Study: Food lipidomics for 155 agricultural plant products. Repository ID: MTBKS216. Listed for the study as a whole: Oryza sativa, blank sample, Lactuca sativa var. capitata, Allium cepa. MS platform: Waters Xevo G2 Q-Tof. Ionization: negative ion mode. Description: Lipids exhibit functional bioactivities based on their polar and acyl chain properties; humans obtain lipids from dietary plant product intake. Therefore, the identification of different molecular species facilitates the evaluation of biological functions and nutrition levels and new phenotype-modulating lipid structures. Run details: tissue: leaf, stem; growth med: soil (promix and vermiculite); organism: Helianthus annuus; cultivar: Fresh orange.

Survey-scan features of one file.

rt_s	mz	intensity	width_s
299	804.578	4.8e2	4
299	320.716	1.9e2	2
299	974.704	4.6e2	5
299	816.572	1.5e2	1
299	696.469	3.3e2	2
299	197.810	3.0e2	2
299	973.543	1.8e2	2
299	199.804	1.5e2	2
300	669.450	4.6e2	5
300	532.456	2.5e2	2
300	1021.518	2.5e2	1
300	931.633	2.3e2	2
300	692.445	1.5e2	2
300	197.806	4.6e2	3
300	856.596	4.5e2	3
300	1012.548	3.9e2	4
300	767.562	2.2e2	3
300	984.518	1.6e2	3
300	670.456	4.1e2	4
300	990.641	3.1e2	2
300	981.515	2.0e2	3
300	826.567	4.7e2	1
300	1112.496	4.1e2	2
300	972.507	3.5e2	2
300	144.926	3.2e2	1
301	982.532	3.2e2	3
301	869.629	2.7e2	2
301	1023.530	2.4e2	2
301	106.042	2.0e2	3
301	999.519	6.3e2	6
301	868.643	2.5e2	5
301	127.051	2.3e2	3
301	917.658	1.9e2	2
301	912.688	3.0e2	3
301	694.455	3.1e2	2
301	826.548	2.8e2	2
301	974.739	2.0e2	2
302	831.601	5.3e2	3
302	992.555	3.4e2	3
302	800.538	3.3e2	2
302	944.638	2.5e2	2
302	913.676	4.7e2	4
302	803.564	3.6e2	4
302	956.527	5.0e2	2
302	930.571	1.6e2	3
302	771.578	6.3e2	1
302	981.522	3.6e2	2
302	461.406	3.6e2	1
302	110.042	1.7e2	2
303	927.634	6.6e2	4
303	942.648	5.2e2	3
303	961.505	2.9e2	1
303	1009.546	2.3e2	2
303	1113.507	2.2e2	2
303	1085.512	2.9e2	2
303	771.568	7.3e2	2
303	663.392	6.7e2	3
303	197.809	3.2e2	1
303	943.489	3.1e2	1
303	960.501	2.2e2	5
303	219.846	1.9e2	2
303	897.645	1.5e2	2
303	1067.495	3.8e2	5
303	833.600	3.6e2	3
303	990.636	3.4e2	3
303	826.564	3.0e2	2
304	840.577	4.6e2	3
304	772.583	2.9e2	2
304	673.474	2.1e2	3
304	877.667	1.9e2	1
304	1011.577	3.7e2	3
304	987.492	3.6e2	3
304	1016.524	2.6e2	3
304	830.671	2.5e2	2
304	856.598	2.1e2	3
304	672.482	6.1e2	2
304	505.413	4.6e2	3
304	928.630	4.3e2	3
304	1012.533	4.2e2	2
304	324.717	2.8e2	2
304	195.813	2.6e2	3
304	692.434	1.8e2	2
304	1007.550	1.6e2	2
304	830.593	7.4e2	3
304	956.541	5.0e2	5
304	566.409	3.9e2	2
304	144.880	3.8e2	1
304	815.565	3.2e2	2
304	792.522	2.8e2	2
304	983.522	2.7e2	5
304	841.590	2.6e2	2
304	859.629	2.0e2	2
304	993.521	1.8e2	3
305	951.514	5.3e2	4
305	1005.470	3.6e2	1
305	796.595	3.3e2	2
305	1111.503	2.6e2	3
305	142.881	2.3e2	2
305	802.564	5.7e2	6
305	1008.519	3.9e2	3
305	664.403	3.2e2	3
305	101.934	2.6e2	1
305	1000.518	2.5e2	2
305	986.505	5.5e2	4
305	1068.524	3.7e2	1
306	697.482	2.8e2	4
306	856.619	2.4e2	1
306	566.398	2.1e2	3
306	896.627	1.7e2	2
306	1021.491	4.8e2	6
306	959.500	4.9e2	6
306	798.651	3.3e2	2
306	673.483	3.3e2	5
306	891.636	3.2e2	2
306	1005.504	2.1e2	3
306	148.046	1.9e2	3
307	991.548	4.9e2	2
307	1084.509	3.6e2	4
307	866.630	3.2e2	2
307	1113.497	3.2e2	1
307	986.523	5.8e2	3
307	814.556	4.1e2	1
307	999.534	3.7e2	2
307	596.453	3.6e2	2
307	1013.554	2.9e2	3
307	159.970	1.7e2	2
307	109.038	7.4e2	6
307	1022.504	4.7e2	2
307	669.457	4.2e2	2
307	195.811	4.2e2	2
307	824.542	2.9e2	1
307	144.883	2.7e2	2
307	862.632	2.4e2	3
307	826.569	2.1e2	2
307	1012.571	1.5e2	2
308	834.632	4.3e2	2
308	670.456	3.4e2	4
308	840.581	3.1e2	3
308	144.919	1.5e2	2
308	599.532	4.0e2	2
308	999.516	3.6e2	2
308	672.470	3.5e2	5
308	800.557	4.0e2	1
308	1011.565	3.5e2	2
308	697.495	3.1e2	2
308	123.054	2.2e2	2
308	199.801	2.0e2	3
308	842.603	5.6e2	2
308	961.508	3.1e2	2
308	1010.534	1.9e2	2
309	884.543	4.7e2	3
309	859.657	4.2e2	3
309	998.523	3.8e2	4
309	983.540	3.4e2	5
309	861.618	2.6e2	2
309	987.476	1.6e2	5
309	981.526	5.3e2	4
309	802.553	5.2e2	3
309	691.432	3.2e2	3
309	803.569	2.7e2	2
309	1024.489	2.2e2	2
309	257.818	1.8e2	2
309	716.595	5.8e2	4
309	144.879	2.6e2	2
309	750.557	1.8e2	2
309	696.471	4.4e2	3
309	195.809	2.8e2	10
310	1020.559	3.4e2	5
310	995.545	4.6e2	12
310	1002.582	3.0e2	4
310	980.546	1.9e2	6
310	1010.558	1.8e2	7
311	197.808	6.2e2	4
311	992.527	5.8e2	12
311	1546.149	4.9e2	5
311	219.842	4.8e2	8
311	1007.556	3.0e2	6
312	1545.122	5.5e2	4
312	219.847	3.5e2	7
312	320.713	3.0e2	13
312	985.567	2.9e2	6
312	153.868	1.6e2	6
312	1075.610	1.6e2	10
313	941.739	3.2e2	5
313	984.518	1.9e2	8
315	1079.404	7.1e2	7
315	1037.455	6.1e2	8
315	936.524	5.4e2	8
315	134.890	3.2e2	9
315	1031.551	2.7e2	6
315	993.528	1.9e2	13
315	695.454	1.6e2	6
316	935.527	4.0e2	9
316	1001.572	3.6e2	10
316	1050.541	3.2e2	8
317	957.531	6.5e2	8
317	1015.567	3.3e2	4
317	985.536	3.1e2	4
317	1073.392	3.1e2	9
317	1027.566	2.3e2	8
317	993.581	2.3e2	5
319	1006.537	6.3e2	7
319	940.665	5.9e2	4
319	1003.555	4.8e2	11
319	1003.673	4.6e2	6
319	1060.582	2.2e2	4
319	1029.574	1.8e2	11
320	956.683	2.7e2	6
321	109.040	6.6e2	6
321	1011.556	2.9e2	7
321	769.575	2.6e2	5
321	802.574	2.5e2	5
321	672.471	5.1e2	4
321	1012.555	3.0e2	6
321	322.719	2.1e2	5
322	1112.536	4.8e2	4
322	784.599	2.0e2	6
322	870.618	4.9e2	2
322	654.610	4.0e2	4
322	134.894	3.4e2	7
322	830.590	2.0e2	3
323	1051.510	6.6e2	1
323	690.584	6.6e2	5
323	874.696	5.6e2	2
323	1014.552	4.8e2	6
323	701.617	4.2e2	3
323	987.526	4.0e2	2
323	987.675	4.0e2	2
323	763.610	2.0e2	5
323	816.592	1.9e2	3
323	814.586	7.2e2	5
323	1113.540	3.3e2	3
323	905.670	2.0e2	2
323	987.508	3.2e2	3
323	816.577	2.6e2	2
323	157.929	1.9e2	3
323	673.473	1.6e2	2
323	858.627	3.8e2	4
323	692.587	3.6e2	4
323	844.596	3.3e2	2
323	941.663	2.5e2	2
323	804.581	2.1e2	3
323	123.055	1.7e2	5
323	719.614	1.5e2	2
324	1000.553	6.4e2	4
324	840.582	2.6e2	3
324	734.555	3.8e2	2
324	142.880	2.6e2	2
324	896.639	2.2e2	3
324	911.710	1.7e2	2
324	693.441	6.0e2	2
324	182.835	3.0e2	3
324	127.048	2.6e2	3
324	915.687	2.3e2	2
324	1111.550	1.9e2	2
324	693.583	1.7e2	2
324	815.585	5.1e2	2
324	669.456	4.6e2	8
324	1015.546	3.3e2	6
324	780.584	2.6e2	3
324	1011.562	1.6e2	1
325	635.400	3.9e2	2
325	691.440	2.3e2	1
325	955.534	1.7e2	2
325	858.616	5.1e2	3
325	696.472	4.4e2	4
325	750.627	3.6e2	1
325	322.712	2.8e2	5
325	320.717	2.0e2	3
325	764.573	6.5e2	3
325	868.630	5.3e2	2
325	843.589	5.1e2	3
325	987.682	4.2e2	2
325	798.578	3.9e2	4
325	752.622	2.7e2	2
325	144.882	2.6e2	3
325	159.974	2.3e2	2
325	1203.096	1.5e2	2
325	734.568	5.3e2	2
325	735.563	4.5e2	1
325	953.522	3.2e2	2
325	832.616	1.5e2	2
326	667.602	6.6e2	3
326	856.605	4.4e2	8
326	925.638	4.3e2	3
326	751.636	3.5e2	2
326	134.891	2.8e2	3
326	885.643	2.4e2	1
326	877.655	2.2e2	4
326	824.536	1.8e2	4
326	869.612	6.8e2	8
326	697.476	5.3e2	3
326	705.588	3.8e2	3
326	804.597	3.3e2	3
326	137.006	2.1e2	2
326	986.658	3.4e2	2
326	952.543	2.9e2	3
326	854.593	2.3e2	2
326	857.614	4.2e2	1
326	675.566	3.6e2	2
326	988.537	2.5e2	3
326	829.611	2.4e2	5
326	812.525	1.5e2	3
327	795.601	4.4e2	3
327	868.612	6.9e2	1
327	669.444	5.5e2	6
327	864.658	3.8e2	1
327	977.726	2.1e2	3
327	142.885	4.5e2	2
327	694.459	3.8e2	7
327	410.404	2.8e2	3
327	952.521	2.7e2	2
327	197.810	2.4e2	4
328	130.041	2.7e2	2
328	144.875	2.1e2	3
328	796.587	5.6e2	2
329	109.039	6.8e2	4
329	1002.745	3.4e2	4
329	697.485	1.8e2	5
329	535.469	5.5e2	3
329	843.597	5.0e2	3
329	871.613	2.4e2	1
329	954.651	6.9e2	3
329	858.632	4.5e2	4
329	803.573	3.6e2	4
329	813.641	3.5e2	2
329	860.627	2.0e2	2
330	1016.687	6.4e2	5
330	870.621	5.3e2	3
330	996.580	5.1e2	4
330	1012.573	3.2e2	6
330	322.713	2.2e2	8
330	810.600	5.6e2	6
330	489.425	5.2e2	5
330	1031.568	2.7e2	6
330	199.805	2.0e2	6
331	489.434	5.2e2	8
331	1014.536	3.5e2	6
331	491.477	2.6e2	2
331	985.542	2.4e2	7
331	1003.586	2.4e2	8
332	995.568	5.5e2	6
332	940.708	3.2e2	4
332	1084.404	2.5e2	6
332	935.531	2.4e2	4
333	1021.573	3.9e2	7
333	961.538	3.8e2	9
333	1096.474	3.2e2	5
333	783.598	2.6e2	8
333	200.858	1.6e2	5
333	991.563	5.3e2	7
333	1000.579	3.6e2	5
333	1009.540	2.6e2	5
333	1038.454	2.6e2	6
333	219.844	2.4e2	7
333	1030.565	2.3e2	6
333	968.548	2.3e2	5
333	1044.576	2.2e2	6
333	1087.464	1.7e2	4
333	1096.449	1.6e2	8
333	960.541	1.6e2	6
334	1049.516	5.4e2	4
334	1003.551	5.1e2	7
334	1011.578	2.9e2	8
335	930.500	6.1e2	4
335	219.848	2.4e2	5
335	1075.601	2.3e2	6
336	981.551	4.7e2	7
336	998.574	4.6e2	4
336	1055.534	2.2e2	8
336	1037.478	2.2e2	7
336	992.564	4.2e2	4
336	693.440	3.1e2	6
336	980.563	2.8e2	4
336	144.880	2.0e2	8
336	136.053	1.9e2	5
336	731.621	1.6e2	8
336	866.605	1.6e2	4
338	638.582	3.9e2	3
338	637.584	3.9e2	3
338	669.454	5.1e2	9
338	868.624	4.6e2	4
338	672.457	4.1e2	11
338	714.612	3.5e2	6
338	828.596	2.4e2	4
338	697.483	2.3e2	12
338	927.685	1.5e2	6
339	810.596	4.8e2	7
339	898.648	4.6e2	6
339	1053.735	2.7e2	3
340	873.619	6.6e2	4
340	795.619	4.8e2	5
341	843.611	5.1e2	8
341	670.454	2.2e2	6
341	485.285	1.6e2	11
341	174.955	1.5e2	4
342	879.657	7.1e2	6
342	976.739	7.1e2	6
342	810.583	6.2e2	5
342	745.623	5.6e2	7
